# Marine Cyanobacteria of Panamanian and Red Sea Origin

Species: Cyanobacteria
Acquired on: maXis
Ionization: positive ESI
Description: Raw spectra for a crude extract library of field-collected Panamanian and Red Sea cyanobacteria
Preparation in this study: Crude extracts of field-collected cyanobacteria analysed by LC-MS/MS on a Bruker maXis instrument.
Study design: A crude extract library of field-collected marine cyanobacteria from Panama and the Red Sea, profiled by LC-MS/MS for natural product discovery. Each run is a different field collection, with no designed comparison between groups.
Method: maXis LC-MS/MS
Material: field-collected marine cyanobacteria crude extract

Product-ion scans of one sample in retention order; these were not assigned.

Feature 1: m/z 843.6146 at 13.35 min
251.1030 4
279.0933 6
305.1510 12
604.4312 5
649.4913 5
650.4810 4
671.4651 12
731.4763 8
733.4924 8
734.5092 5
761.5976 11
783.5870 12
784.5859 10
785.5858 7
800.5272 4
840.6254 6
840.7583 5
843.6066 100

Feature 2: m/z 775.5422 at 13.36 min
193.0876 11
265.0676 17
267.0844 14
307.0718 12
391.2688 13
551.2772 21
552.2806 11
589.3311 14
590.3401 11
605.4032 17
607.3433 14
663.4070 100
664.4075 26
665.4153 15
719.4719 28
771.6009 11
773.5427 24
773.5896 21

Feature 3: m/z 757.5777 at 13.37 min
263.1050 4
285.1759 5
319.1320 4
371.0963 5
403.2554 5
431.2505 8
432.2458 7
515.3801 9
516.3930 8
533.3179 5
544.3607 7
583.4345 4
645.4452 10
646.4431 7
647.4507 4
753.5441 4
755.5691 5
757.5701 100

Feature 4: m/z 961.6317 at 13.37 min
303.1250 14
314.1836 6
321.1330 9
331.1193 12
349.1282 34
350.1294 9
360.1791 7
367.1359 10
368.1444 6
388.1733 6
406.1964 10
898.6368 8
901.5948 16
902.6119 6
957.6599 6
958.6578 66
959.6635 53
961.6244 100

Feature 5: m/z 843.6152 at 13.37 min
261.1826 7
279.0870 6
305.1510 6
307.2067 9
346.1706 6
518.2655 6
649.4762 7
673.4695 6
731.4714 6
732.4824 8
733.4886 9
761.6033 8
783.5830 15
784.5927 6
785.5992 6
840.8306 7
841.6332 9
843.6039 100

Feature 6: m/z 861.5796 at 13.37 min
221.1207 11
237.1081 17
265.1074 18
293.1059 12
309.0968 17
310.0996 12
311.1086 29
312.1158 11
333.0974 11
348.1433 11
351.1067 15
801.5522 18
802.5379 16
803.5654 17
858.6079 34
858.7182 16
859.6213 17
861.5704 100

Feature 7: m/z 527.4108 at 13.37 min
146.1140 9
231.1055 11
261.1638 7
270.2401 14
479.2545 8
481.3668 28
482.3664 24
483.3622 7
524.5971 11
525.2830 23
525.4479 100

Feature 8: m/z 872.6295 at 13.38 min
259.0965 16
277.1069 9
305.0980 10
323.1106 21
344.1569 9
420.2000 11
700.4766 13
703.4573 9
758.4583 12
760.4907 11
761.5134 10
812.5905 12
813.6187 11
815.5709 14
817.5849 9
868.5570 9
870.6014 48
872.6190 100

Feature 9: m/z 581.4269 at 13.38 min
146.1187 14
180.1025 10
181.0987 8
301.1791 5
302.1741 6
313.1742 12
315.1820 7
341.2154 7
491.2073 7
578.4431 21
578.5376 7
578.6660 11
579.3365 6
579.4527 14
579.6567 5
581.4228 100

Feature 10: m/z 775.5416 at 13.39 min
193.0837 3
267.0840 9
268.0884 3
279.0898 3
285.0930 6
335.2178 3
533.2676 4
551.2785 5
573.3548 3
605.4036 5
663.4057 23
664.4091 9
665.4106 5
666.4119 3
719.4600 5
772.5820 4
773.4173 3
775.5325 100

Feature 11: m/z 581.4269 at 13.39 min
95.0871 5
122.0943 4
180.0997 6
233.1564 5
265.1904 4
301.1787 7
306.2528 5
311.2885 6
313.1739 5
330.1706 5
341.2116 7
578.4398 16
579.4485 17
579.5621 6
579.6587 6
581.4194 100

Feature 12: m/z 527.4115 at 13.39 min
271.1295 6
427.3871 5
481.3620 24
482.3710 8
483.3764 5
524.2813 4
524.6229 5
525.2894 15
525.3679 6
525.4460 59
525.5790 8
527.4067 100

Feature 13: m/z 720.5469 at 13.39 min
234.1442 19
257.0607 13
280.1517 12
306.1338 15
340.1740 12
392.2885 16
452.2992 38
454.3106 11
481.3084 10
496.2888 11
564.4267 19
565.4148 10
566.4232 12
566.4611 11
608.4237 13
609.4219 12
718.5538 10
720.5406 100

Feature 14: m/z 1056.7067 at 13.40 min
370.2161 45
380.1848 45
408.1761 42
416.1997 70
444.2007 100
445.1897 36
518.2713 42
996.6616 49
997.6873 62
1053.6959 59

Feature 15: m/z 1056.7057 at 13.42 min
83.9329 9
352.1959 6
353.1948 6
380.1896 12
398.1942 10
416.2023 9
426.1852 6
444.2072 14
445.2076 9
446.2148 6
462.1980 6
463.2144 10
518.2797 6
597.2097 8
996.6745 10
997.6805 8
998.6775 7
1056.6959 100

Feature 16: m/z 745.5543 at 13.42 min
240.1291 7
324.1425 11
343.2132 7
355.3670 8
400.1711 7
407.2754 11
449.3276 8
520.4146 9
521.3126 13
522.3144 10
633.4366 21
634.4421 9
741.5700 9
742.7251 11
743.3205 9
743.5605 11
743.5799 17
745.5531 100

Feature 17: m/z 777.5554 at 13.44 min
203.0694 5
221.0813 7
249.0749 8
267.0860 17
285.1015 12
391.2794 6
456.1833 6
491.2587 6
551.2820 7
575.3895 5
663.4060 17
664.4108 9
665.4267 10
717.5262 10
774.5659 7
774.7325 5
775.5349 100
777.5513 69

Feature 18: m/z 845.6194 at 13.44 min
191.0701 5
235.0947 7
277.1579 4
279.0870 8
453.2950 4
562.3569 4
671.4570 5
673.4740 4
730.5207 5
733.4833 9
734.4783 8
761.6138 4
783.5922 7
784.5895 7
785.5913 4
842.6503 8
843.6057 49
845.6143 100

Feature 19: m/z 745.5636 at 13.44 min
146.1166 9
162.1216 7
213.0634 7
213.1476 8
337.2130 7
379.2831 10
407.2732 7
520.4117 7
521.3126 19
633.4370 26
634.4366 8
638.4182 7
742.5173 9
743.3381 8
743.3945 8
743.5512 8
743.6337 10
745.5600 100

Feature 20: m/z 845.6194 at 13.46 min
193.1347 5
207.0993 5
261.0810 6
279.0870 13
297.0978 8
323.1591 6
621.3599 5
673.4645 14
674.4649 8
733.4860 8
734.4917 6
783.5883 12
784.5926 8
785.5936 14
786.5891 7
842.6527 12
843.6113 33
845.6144 100

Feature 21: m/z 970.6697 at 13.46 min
118.1242 7
122.0981 8
146.1188 12
344.1853 7
372.1809 15
390.1832 10
418.1849 19
474.2619 7
710.5055 8
799.5101 8
800.5236 8
851.6279 7
910.6393 19
911.6465 11
967.6224 8
967.6882 10
968.6141 7
970.6631 100

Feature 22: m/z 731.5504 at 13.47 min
229.1413 6
287.1550 8
412.3661 8
547.1836 14
567.1964 7
612.4406 9
638.2458 11
667.2691 10
728.3289 14
728.4986 6
728.5582 10
728.7057 15
729.3362 12
729.3823 12
729.5682 12
729.7140 10
731.5449 100

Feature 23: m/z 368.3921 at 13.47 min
367.2192 4
368.3904 100

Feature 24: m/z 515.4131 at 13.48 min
469.3668 55
470.3694 21
471.3681 5
515.4080 100

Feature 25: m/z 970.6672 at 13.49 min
146.1174 7
345.1307 4
354.1712 5
372.1823 5
373.1895 3
391.1971 4
400.1742 14
400.2454 5
401.1793 4
418.1859 23
419.1881 7
531.3123 5
798.5124 5
910.6346 11
911.6411 10
912.6536 4
968.6522 5
970.6581 100

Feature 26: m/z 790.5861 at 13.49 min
146.1138 4
149.0970 8
239.0642 6
277.1109 6
379.1920 5
464.2599 7
509.3083 5
548.3226 5
548.4000 5
556.4154 4
677.4631 6
678.4520 18
679.4555 10
786.5441 5
787.5794 8
788.5160 5
788.5992 5
790.5801 100

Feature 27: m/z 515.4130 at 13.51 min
146.1198 2
469.3658 36
470.3669 13
471.3705 3
513.4146 3
515.4067 100

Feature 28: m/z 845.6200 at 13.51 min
207.1015 5
217.0784 3
235.0976 4
251.0918 2
261.0737 4
279.0855 17
297.0981 10
561.3419 3
673.4649 4
674.4665 3
733.4877 4
734.4909 4
785.5923 9
786.5905 5
842.6530 8
843.6031 8
843.6428 6
845.6107 100

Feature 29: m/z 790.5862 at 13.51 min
207.1071 8
243.1522 9
289.1422 7
376.1743 12
379.1729 9
417.3101 8
465.2531 8
507.3260 10
515.4325 9
548.3839 19
651.4711 7
678.4446 11
679.4684 7
786.5876 15
786.7865 7
787.5903 18
788.5881 15
790.5800 100

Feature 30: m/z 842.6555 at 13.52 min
207.1048 28
217.0870 14
233.0809 27
235.0982 63
261.0801 23
279.0850 100
280.0894 22
297.0954 54
317.1738 18
651.4775 18
673.4664 60
674.4661 19
730.5263 20
731.5160 15
733.4851 67
785.5895 78
786.5911 51
840.6402 25

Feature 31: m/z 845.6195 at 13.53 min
189.0913 3
207.0993 8
235.0954 7
261.0768 6
279.0852 30
280.0897 6
297.0965 17
298.1001 3
673.4626 8
674.4680 5
733.4833 12
734.4846 6
785.5861 18
786.5893 8
787.5925 4
842.6465 13
843.6409 8
845.6091 100

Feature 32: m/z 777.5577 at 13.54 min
161.0941 25
195.0957 25
221.0820 44
223.0931 21
249.0722 50
267.0863 91
268.0839 39
285.0970 32
363.2256 25
420.2805 26
574.4309 25
656.5101 23
715.5093 40
717.5121 51
773.6337 22
774.5689 27
775.5288 100
775.7964 27

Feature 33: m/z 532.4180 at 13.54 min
188.0670 6
266.1172 19
529.3757 6
529.3905 11
529.4037 14
530.1829 9
530.4551 9
532.4126 100

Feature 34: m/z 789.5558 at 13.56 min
235.0968 10
237.1158 4
279.0869 6
297.0995 4
505.2822 12
547.2937 5
548.3925 4
565.3026 7
617.4053 4
674.4561 5
675.4609 4
677.4207 17
678.4287 10
679.4354 4
729.5308 7
786.5841 17
787.5903 15
789.5497 100

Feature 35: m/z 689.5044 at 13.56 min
189.1002 4
353.1208 4
354.1220 3
393.2005 4
411.2497 3
447.2340 5
465.2469 16
466.2563 8
489.3594 6
544.7272 4
577.3708 21
578.3782 14
579.3932 5
685.5475 5
686.5406 7
687.3718 5
687.5156 22
689.4960 100

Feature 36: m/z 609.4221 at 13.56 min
146.1155 3
308.3284 5
340.3172 10
369.1978 4
441.2347 3
607.4197 6
607.4642 3
607.5153 5
607.5986 3
609.4180 100

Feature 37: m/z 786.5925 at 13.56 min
235.0972 26
262.1895 13
279.0861 50
280.0894 16
297.1024 12
348.1808 12
505.2781 20
548.3932 14
565.2944 20
617.4109 18
674.4604 31
677.4219 66
678.4388 26
679.4496 12
729.5308 15
784.5771 39
784.7756 14
786.5873 100

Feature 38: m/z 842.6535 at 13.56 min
189.0921 16
207.1036 23
233.0800 15
235.0959 29
243.0643 14
251.0944 20
261.0778 14
279.0868 100
280.0900 23
297.0939 35
621.3598 16
673.4694 28
733.4875 39
734.4984 28
785.5985 34
786.5948 28
840.6402 27
842.6476 57

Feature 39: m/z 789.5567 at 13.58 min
207.1022 3
235.0979 6
236.1006 3
261.0745 3
279.0864 12
280.0935 3
297.0977 4
505.2792 3
565.3018 7
617.4028 6
618.4037 3
674.4599 6
677.4295 20
678.4309 7
729.5291 9
786.5852 12
787.5905 12
789.5526 100

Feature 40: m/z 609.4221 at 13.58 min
146.1196 4
287.0917 3
340.3190 2
368.3501 3
369.2111 2
370.2267 2
441.2405 2
606.4316 3
606.5850 2
607.4259 3
607.4825 4
609.4199 100

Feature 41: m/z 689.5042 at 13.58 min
119.0905 4
271.1381 3
336.1131 2
387.2459 3
421.2546 3
465.2459 18
489.3581 6
577.3743 23
578.3772 8
579.3907 14
657.4258 3
685.5485 4
686.4980 8
686.5407 6
687.3589 2
687.5168 9
687.6229 5
689.5016 100

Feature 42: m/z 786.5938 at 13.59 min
205.0862 8
207.1033 14
215.0683 7
235.0988 29
251.0882 12
262.1975 7
279.0880 38
297.0967 12
353.1594 16
505.2804 12
617.4051 20
674.4685 18
677.4296 34
678.4374 15
729.5294 16
730.5365 12
784.5768 18
786.5901 100

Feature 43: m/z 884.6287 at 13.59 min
118.1225 8
122.0963 18
307.1955 6
312.1751 9
318.1823 10
328.1559 7
374.1625 12
392.1740 12
425.1622 7
528.2338 7
712.4815 11
772.5026 10
773.4850 9
824.6040 9
881.5828 11
881.6369 10
882.5802 7
884.6265 100

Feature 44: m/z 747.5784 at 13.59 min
223.1404 8
250.1470 11
278.1351 8
317.3129 7
407.2803 10
471.3031 7
520.4170 7
523.3179 11
524.3450 7
593.4406 8
635.4531 17
636.4539 13
709.3712 13
743.7168 7
744.6046 7
745.5647 19
745.6429 8
747.5787 100

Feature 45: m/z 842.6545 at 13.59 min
207.0979 22
217.0946 25
235.0971 24
261.0736 26
279.0884 100
280.0929 36
297.0983 86
449.2667 21
621.3634 20
673.4705 29
733.4912 44
734.4871 28
783.5883 39
784.5937 26
785.5887 84
786.6067 41
840.6410 25
842.6522 95

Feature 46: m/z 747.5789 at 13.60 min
125.0420 5
188.1052 5
276.1197 6
278.1404 6
309.1667 4
324.2179 5
407.2753 7
522.3104 7
523.3208 9
634.4496 8
635.4485 22
636.4634 12
743.5145 6
744.6947 5
745.5084 9
745.5618 14
745.7400 5
747.5754 100

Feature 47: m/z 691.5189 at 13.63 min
177.1646 2
352.2918 2
449.2507 3
465.2413 3
467.2634 11
469.2619 3
489.3515 2
490.3630 2
505.3196 2
577.3701 5
578.3731 5
579.3841 18
580.3850 7
633.4309 2
688.4626 2
688.5250 3
689.4926 19
691.5103 100

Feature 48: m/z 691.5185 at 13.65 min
249.1121 2
353.1235 4
449.2442 2
465.2442 7
466.2488 3
467.2589 6
468.2627 3
523.3260 3
577.3701 11
578.3802 5
579.3871 25
580.3865 8
687.6362 3
688.5192 3
688.6250 3
689.4978 31
689.6502 2
691.5103 100

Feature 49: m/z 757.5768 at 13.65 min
146.1138 7
291.1754 5
319.1315 4
344.1941 5
403.2588 6
431.2502 5
432.2345 9
433.2444 4
471.3109 5
488.3673 5
515.3818 6
543.3851 7
645.4440 16
646.4519 5
753.5717 6
754.5746 10
754.7204 5
757.5707 100

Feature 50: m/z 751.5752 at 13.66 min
219.1086 5
287.2252 5
298.1705 6
376.2786 5
396.2593 5
432.2367 6
469.3190 9
635.4478 5
637.4556 4
687.5336 4
709.3751 4
710.3944 7
747.5708 12
748.5124 9
748.5804 15
749.5262 19
749.5791 12
751.5670 100

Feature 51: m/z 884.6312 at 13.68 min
122.0956 3
146.1181 3
284.1647 5
300.1595 3
302.1739 5
328.1559 7
346.1637 4
356.1472 5
374.1614 18
375.1627 3
392.1702 7
600.3595 3
712.4711 9
772.4976 5
824.5980 16
825.6017 8
826.6089 3
884.6208 100

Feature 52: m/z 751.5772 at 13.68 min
149.1354 5
223.0656 4
303.2429 4
369.2261 3
427.4423 5
431.2525 4
469.3134 9
709.3679 7
709.5159 3
710.3735 3
735.6469 5
747.5576 12
748.5743 10
749.4961 13
749.5338 8
751.5681 100

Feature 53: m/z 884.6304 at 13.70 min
122.0948 5
282.1490 4
302.1735 6
328.1555 5
346.1627 5
356.1504 5
374.1599 22
375.1657 6
392.1694 5
448.2286 5
712.4723 8
713.4669 4
714.4755 4
772.4928 7
824.5999 17
825.5998 11
826.6122 4
884.6212 100

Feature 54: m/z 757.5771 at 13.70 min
104.1058 49
244.1385 40
306.2080 53
388.2384 55
431.2473 100
432.2463 39
501.3524 31
515.3818 35
534.3290 43
645.4337 58
646.4476 53
753.5695 42
754.5595 34
754.6412 57
755.4786 42
755.5585 50
755.5990 61
755.6607 35

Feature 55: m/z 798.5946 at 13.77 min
146.1159 7
223.0984 9
231.2006 6
249.0794 9
277.0757 6
317.2080 5
417.2471 6
575.3387 8
601.5255 7
686.4662 17
687.4673 18
691.4378 10
723.5344 6
743.5427 5
795.5936 23
795.6808 10
796.6045 16
798.5862 100

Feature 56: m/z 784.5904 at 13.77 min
187.0730 10
205.0884 9
233.0811 48
235.0967 7
251.0927 21
261.0736 21
279.0889 100
280.0863 12
297.0975 43
307.1560 8
353.1598 12
361.2324 8
565.2867 9
595.4222 13
617.4008 8
677.4170 23
729.5277 30
730.5317 9

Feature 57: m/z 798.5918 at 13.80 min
122.0954 5
272.1898 4
299.2036 4
313.0859 5
350.0829 4
371.0895 5
417.2403 7
462.2105 4
574.3347 7
575.3335 5
667.4669 4
686.4617 20
687.4613 6
688.4690 9
743.5388 5
795.5978 12
796.6010 6
798.5879 100

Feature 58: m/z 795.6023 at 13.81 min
78.9567 20
146.1277 17
280.0899 26
287.2462 18
298.0935 15
299.1007 15
304.1637 15
422.2139 19
444.2132 23
515.3579 18
574.3401 33
686.4611 72
687.4589 36
742.5281 16
791.5631 100
792.5614 61
793.5568 32
795.6018 67

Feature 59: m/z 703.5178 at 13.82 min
261.1856 3
279.1971 4
297.2079 3
305.1695 3
367.1342 5
423.2019 3
479.2651 14
480.2665 8
533.3848 3
591.3880 35
592.3921 20
593.3955 5
594.3967 3
700.5588 5
701.4932 4
701.5458 4
701.6078 3
703.5135 100

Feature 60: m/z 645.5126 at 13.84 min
264.2678 9
282.2756 3
291.1940 23
292.1990 10
319.1909 3
389.2672 100
390.2745 24
630.6201 4
642.3406 3
643.4445 6
645.5073 84
